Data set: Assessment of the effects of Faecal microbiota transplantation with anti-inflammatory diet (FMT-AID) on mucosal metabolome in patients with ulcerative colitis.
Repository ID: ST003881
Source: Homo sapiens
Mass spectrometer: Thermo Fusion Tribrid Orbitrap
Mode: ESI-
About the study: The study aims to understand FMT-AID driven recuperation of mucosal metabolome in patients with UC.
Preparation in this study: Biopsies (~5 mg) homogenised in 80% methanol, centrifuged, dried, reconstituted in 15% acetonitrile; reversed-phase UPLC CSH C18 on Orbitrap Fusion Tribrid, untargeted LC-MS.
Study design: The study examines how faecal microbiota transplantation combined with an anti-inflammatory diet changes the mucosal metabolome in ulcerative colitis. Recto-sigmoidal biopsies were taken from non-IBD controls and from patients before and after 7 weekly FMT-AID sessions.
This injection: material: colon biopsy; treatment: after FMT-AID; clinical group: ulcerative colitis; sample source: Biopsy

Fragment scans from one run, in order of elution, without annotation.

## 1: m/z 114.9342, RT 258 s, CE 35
strong (>30%): 97.9305 114.9335
medium (5-30%): 80.0344 88.0388

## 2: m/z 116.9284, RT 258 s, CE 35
strong (>30%): 99.9252 116.9278
medium (5-30%): 73.0289
weak (<5%): 52.9309 55.9668 61.0804 100.9252

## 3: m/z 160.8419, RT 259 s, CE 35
strong (>30%): 116.9278
medium (5-30%): 99.9250 142.9240 160.8412

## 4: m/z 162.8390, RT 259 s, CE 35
strong (>30%): 99.8926 102.0744 114.8618 162.8382
medium (5-30%): 127.0315

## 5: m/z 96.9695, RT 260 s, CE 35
strong (>30%): 78.9585 79.9568
weak (<5%): 70.0986

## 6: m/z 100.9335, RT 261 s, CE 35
strong (>30%): 51.0303 68.9633 74.0332 76.9440

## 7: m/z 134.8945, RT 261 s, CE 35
strong (>30%): 92.0248 134.8939
medium (5-30%): 89.0237 99.9251
weak (<5%): 102.8706

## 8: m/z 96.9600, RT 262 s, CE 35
strong (>30%): 78.9585 79.9568 96.9595
weak (<5%): 50.3106 74.7187

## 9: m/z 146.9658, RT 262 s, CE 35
strong (>30%): 61.9879
medium (5-30%): 56.9221 80.0381 102.9312

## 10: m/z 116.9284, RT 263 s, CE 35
strong (>30%): 99.9252 116.9278
weak (<5%): 73.0288 100.9251

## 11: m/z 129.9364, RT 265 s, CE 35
strong (>30%): 61.9878 88.5041
medium (5-30%): 75.1199 75.7249 119.4757

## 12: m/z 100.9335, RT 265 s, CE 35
strong (>30%): 53.2930 76.1940 77.3663 78.8785 79.0613 79.1814 79.6027 85.3309 89.4638 98.2470

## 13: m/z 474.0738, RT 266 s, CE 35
strong (>30%): 218.9978 265.0032
medium (5-30%): 82.9459 101.9403 126.9356 145.9300 175.0081 216.9824 221.0134 237.0084 382.0602
weak (<5%): 87.9249 89.9404 98.9407 127.9434 188.9871 191.0030 220.0059 247.9764 291.0060 338.0713 384.0761

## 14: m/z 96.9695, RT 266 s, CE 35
strong (>30%): 78.9585 79.9568
weak (<5%): 85.8671

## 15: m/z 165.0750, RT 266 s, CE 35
strong (>30%): 96.9595 96.9690
medium (5-30%): 78.9585 136.9316 148.0476 165.0740
weak (<5%): 88.9983 125.8501

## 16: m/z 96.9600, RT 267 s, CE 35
strong (>30%): 78.9585 79.9568 96.9595
weak (<5%): 62.0914 63.9348

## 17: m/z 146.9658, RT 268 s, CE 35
strong (>30%): 61.9879
medium (5-30%): 54.1991 59.7971 74.4432 75.1475 83.6419 84.5994 91.5967 93.2729 102.9312 131.7851 136.5570

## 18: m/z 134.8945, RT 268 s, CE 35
strong (>30%): 92.0247 99.9250 134.8938
medium (5-30%): 61.0156 65.9319 89.0238 116.1036 125.0107

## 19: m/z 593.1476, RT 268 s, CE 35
strong (>30%): 265.0036 384.0765
medium (5-30%): 63.0492 148.8120 175.0083 218.9975 253.0029 274.1740 318.3518 430.7715

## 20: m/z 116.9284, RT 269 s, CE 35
strong (>30%): 99.9252 116.9279
weak (<5%): 73.0288 100.9252

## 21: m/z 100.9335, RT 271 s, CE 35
strong (>30%): 50.3407 57.2260 90.0492 99.2339

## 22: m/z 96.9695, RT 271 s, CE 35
strong (>30%): 78.9585 79.9568
weak (<5%): 52.9137

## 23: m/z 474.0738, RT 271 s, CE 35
strong (>30%): 218.9977 265.0035
medium (5-30%): 96.9593 200.8316 237.0082

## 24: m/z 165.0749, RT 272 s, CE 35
strong (>30%): 96.9595
medium (5-30%): 78.9585 96.9690 136.9315
weak (<5%): 136.1114 148.0472 150.9098

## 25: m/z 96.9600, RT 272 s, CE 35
strong (>30%): 78.9585 79.9568 96.9595
weak (<5%): 51.0342 52.9056 58.9937

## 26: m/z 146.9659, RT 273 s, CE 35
strong (>30%): 61.9878
medium (5-30%): 51.6256 67.2660 87.7808 93.2900 102.9313 102.9480 105.3934 114.2193 117.3873

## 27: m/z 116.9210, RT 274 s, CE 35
strong (>30%): 99.9252
weak (<5%): 73.0291 100.9253

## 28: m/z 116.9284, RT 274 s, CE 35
strong (>30%): 99.9252 116.9279
weak (<5%): 73.0289 100.9252

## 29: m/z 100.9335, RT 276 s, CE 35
strong (>30%): 53.2651 55.5846 56.8803 59.1210 72.2006 84.2010

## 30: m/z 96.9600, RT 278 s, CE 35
strong (>30%): 78.9585 79.9568 96.9595
weak (<5%): 63.4801 79.2496

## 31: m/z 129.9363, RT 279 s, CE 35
strong (>30%): 61.9879
medium (5-30%): 58.9221 65.9682 88.0397

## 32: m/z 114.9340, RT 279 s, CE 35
strong (>30%): 97.9308 114.9334
medium (5-30%): 54.3556 63.1605 63.8103 65.2999 67.6995 77.5662 87.1556 102.3495

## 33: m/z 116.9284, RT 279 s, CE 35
strong (>30%): 99.9252 116.9279
weak (<5%): 73.0289 100.9252

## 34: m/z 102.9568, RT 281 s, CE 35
strong (>30%): 50.3649 50.6405 51.6585 61.2707 63.4931 64.1701 75.4114 77.1376 77.9005 79.2863 81.2389

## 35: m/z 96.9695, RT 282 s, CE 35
strong (>30%): 78.9585 79.9568
weak (<5%): 92.0715

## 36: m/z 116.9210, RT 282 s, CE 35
strong (>30%): 99.9252
weak (<5%): 73.0289 100.9253

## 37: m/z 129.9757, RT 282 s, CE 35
strong (>30%): 61.9879
medium (5-30%): 51.6367 61.2771 63.2847 65.1710 73.6632 81.1823 81.9283 88.0397 91.2927 97.5515 115.2773

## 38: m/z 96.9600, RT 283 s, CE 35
strong (>30%): 78.9585 79.9568 96.9595
weak (<5%): 83.7162

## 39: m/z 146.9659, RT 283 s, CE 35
strong (>30%): 61.9879
medium (5-30%): 76.8835 91.0735 102.9313 142.1438

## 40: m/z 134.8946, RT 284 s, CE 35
strong (>30%): 134.8938
medium (5-30%): 66.9728 92.0247 99.9252

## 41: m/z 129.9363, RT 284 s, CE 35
strong (>30%): 61.9879 88.0398
medium (5-30%): 59.0011 81.1038

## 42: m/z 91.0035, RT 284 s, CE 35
strong (>30%): 52.3044 53.4850 54.6407 56.3563 57.0416 60.2942 75.2509 79.5489 84.8221

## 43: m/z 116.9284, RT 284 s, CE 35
strong (>30%): 99.9252 116.9279
weak (<5%): 73.0290 100.9252

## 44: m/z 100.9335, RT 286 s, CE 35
strong (>30%): 58.6220 60.7206 74.9109 78.5105 84.0943

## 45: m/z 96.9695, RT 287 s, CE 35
strong (>30%): 78.9585 79.9568
weak (<5%): 85.1144

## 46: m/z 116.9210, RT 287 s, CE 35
strong (>30%): 99.9252
weak (<5%): 73.0290 100.9253

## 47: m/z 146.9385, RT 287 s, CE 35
strong (>30%): 61.9879
medium (5-30%): 62.0100 82.9031 82.9173 95.0163 102.9312 117.1143

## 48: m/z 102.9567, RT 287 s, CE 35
strong (>30%): 56.6296 64.2770 68.5669 91.1704

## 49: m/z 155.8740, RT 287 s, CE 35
strong (>30%): 155.8732
medium (5-30%): 50.0332 121.0819 148.8089

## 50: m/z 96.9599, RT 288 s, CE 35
strong (>30%): 78.9585 79.9568 96.9595
weak (<5%): 55.9286

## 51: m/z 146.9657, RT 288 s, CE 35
strong (>30%): 61.9879
medium (5-30%): 100.9251 100.9330 102.9312 102.9372 135.1620
weak (<5%): 55.9877

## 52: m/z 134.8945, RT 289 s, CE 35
strong (>30%): 92.0248 99.9251 134.8938
medium (5-30%): 55.9083 60.0213 65.0139

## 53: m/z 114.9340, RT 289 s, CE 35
strong (>30%): 97.9307 114.9333
medium (5-30%): 50.3827 50.7190 53.1105 54.5688 56.5263 57.0585 61.3256 62.7239 88.2936 102.1608

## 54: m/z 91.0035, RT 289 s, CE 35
strong (>30%): 53.9596 78.7437 88.2476

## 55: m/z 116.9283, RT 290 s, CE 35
strong (>30%): 99.9252 116.9279
weak (<5%): 73.0290 100.9251

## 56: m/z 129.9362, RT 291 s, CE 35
strong (>30%): 61.9879
medium (5-30%): 88.0397 101.0052 114.0838

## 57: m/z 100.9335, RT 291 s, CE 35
strong (>30%): 52.5061 54.0990 63.4673 64.2147 92.3762 92.9692 98.6328

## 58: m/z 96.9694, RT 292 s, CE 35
strong (>30%): 78.9585 79.9568

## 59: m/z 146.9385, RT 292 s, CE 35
strong (>30%): 61.9879
medium (5-30%): 67.9184 102.9314 102.9480
weak (<5%): 62.9983 94.9397

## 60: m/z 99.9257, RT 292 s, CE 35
strong (>30%): 99.9252
medium (5-30%): 55.0195 87.9279

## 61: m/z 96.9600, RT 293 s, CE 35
strong (>30%): 78.9585 79.9568 96.9595
weak (<5%): 93.4370

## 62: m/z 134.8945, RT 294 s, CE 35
strong (>30%): 92.0248 134.8940
medium (5-30%): 99.9251 109.0369

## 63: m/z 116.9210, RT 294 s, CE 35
strong (>30%): 99.9252
weak (<5%): 73.0290 87.0445 100.9253
